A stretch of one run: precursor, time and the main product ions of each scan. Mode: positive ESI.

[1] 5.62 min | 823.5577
823.5543	999
806.5270	524
765.5627	16
638.5215	58
607.5081	434
540.2693	159
522.3161	29
359.2592	46
350.3018	78
184.0731	23
102.0552	94

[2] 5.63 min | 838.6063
838.6025	296
780.5518	999
561.5240	43
184.0722	113

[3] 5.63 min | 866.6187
849.5465	244
808.5680	160
650.5200	999
649.5161	116
589.5175	116
365.3056	31

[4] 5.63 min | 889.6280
889.6155	506
872.5667	270
831.5692	999
830.5574	39
629.5488	236
612.5415	504
611.5393	75
184.0723	84

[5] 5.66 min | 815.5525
798.5222	101
757.5551	999
756.5502	76
599.5021	412
184.0724	117

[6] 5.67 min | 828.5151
811.5346	180
770.5449	65
769.4738	819
645.4843	646
623.5128	65
551.5032	999
184.0717	58

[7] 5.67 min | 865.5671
848.5431	182
807.5704	909
806.5687	51
649.5179	999
184.0720	85

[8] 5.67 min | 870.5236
870.5201	999
853.5438	42
853.4902	17
852.6080	8
852.5648	13
812.6375	12
812.5790	41
812.4984	12
811.4764	29
783.5770	32
782.5473	12
769.4654	24
756.5618	15
726.5523	8
671.5098	11
671.4756	22
654.5427	15
626.6771	14
626.5446	30
626.5212	219
625.5156	74
544.3369	17
496.3944	10
387.2901	11
365.3073	21
340.2858	13
222.0145	51
184.0717	13

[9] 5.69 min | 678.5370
678.5376	999
283.2846	12
282.2769	122
184.0727	224

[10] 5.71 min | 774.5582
774.5597	999
772.0623	7
750.5662	9
716.5715	6
591.5075	12
589.5202	106
575.5051	44
575.4814	9
522.3484	30
496.3405	18
339.2851	6
184.0720	131

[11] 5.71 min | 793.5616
793.5550	999
791.0408	17
776.5453	151
775.5501	12
758.5396	62
740.5323	18
735.5618	6
725.5583	13
706.5344	19
705.5734	6
704.5812	13
652.5434	9
604.5269	24
595.4730	8
577.5271	16
577.5021	36
576.4998	12
575.4963	9
522.4307	8
365.3021	10
342.3055	32
341.3056	32
340.2911	189
339.2892	198
338.2781	24
337.2707	40
314.2739	8
313.2792	7
185.0747	20
184.0715	109

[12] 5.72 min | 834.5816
834.5848	999
776.5822	179
752.5334	20
752.5154	22
720.4718	27
704.4845	35
703.5749	634
676.4553	23
675.4941	30
675.4506	28
649.5190	199
184.0719	257

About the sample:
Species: Homo sapiens
Run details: strain: GSC 8-11; genotype: ACADM knockdown (shACADM4); material: cultured cells
Data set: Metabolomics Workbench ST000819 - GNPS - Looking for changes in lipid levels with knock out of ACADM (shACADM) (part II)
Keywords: Metabolomics Workbench, ST000819, MS analysis
MassIVE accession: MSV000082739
